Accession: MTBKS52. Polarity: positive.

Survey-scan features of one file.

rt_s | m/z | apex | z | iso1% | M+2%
246 | 111.984 | 1.3e1 | - | - | -
246 | 158.004 | 1.0e1 | - | - | -
247 | 128.954 | 2.3e1 | - | - | -
247 | 110.015 | 1.0e1 | - | - | -
247 | 431.097 | 5.3e1 | - | - | -
247 | 840.091 | 2.8e1 | - | - | -
247 | 102.090 | 1.6e1 | - | - | -
248 | 151.040 | 4.6e1 | - | - | -
248 | 100.503 | 8.1e0 | - | - | -
248 | 691.651 | 1.5e1 | - | - | -
249 | 159.101 | 3.0e1 | - | - | -
249 | 587.134 | 6.1e1 | - | - | -
249 | 569.009 | 2.2e1 | - | - | -
249 | 570.598 | 1.1e1 | - | - | -
250 | 619.069 | 6.2e1 | - | - | -
250 | 1151.267 | 3.3e1 | - | - | -
250 | 956.122 | 2.3e1 | - | - | -
250 | 532.097 | 1.2e1 | - | - | -
250 | 664.065 | 5.9e1 | - | - | -
251 | 330.548 | 2.7e1 | - | - | -
251 | 900.612 | 1.5e1 | - | - | -
252 | 157.999 | 1.1e1 | - | - | -
252 | 114.971 | 1.3e1 | - | - | -
253 | 597.155 | 3.8e1 | - | - | -
253 | 128.950 | 3.5e1 | - | - | -
253 | 593.144 | 2.1e1 | - | - | -
253 | 100.507 | 1.0e1 | - | - | -
254 | 757.203 | 3.7e1 | - | - | -
254 | 476.294 | 2.2e1 | - | - | -
254 | 612.171 | 2.1e1 | - | - | -
254 | 141.960 | 4.8e1 | - | - | -
255 | 610.257 | 5.5e1 | - | - | -
255 | 141.956 | 4.2e1 | - | - | -
255 | 111.017 | 2.7e1 | - | - | -
255 | 159.962 | 1.5e1 | - | - | -
255 | 154.997 | 1.4e1 | - | - | -
257 | 1245.219 | 3.2e1 | - | - | -
257 | 449.107 | 3.0e1 | 1 | 17 | -
257 | 581.149 | 1.3e1 | - | - | -
258 | 633.114 | 3.4e1 | - | - | -
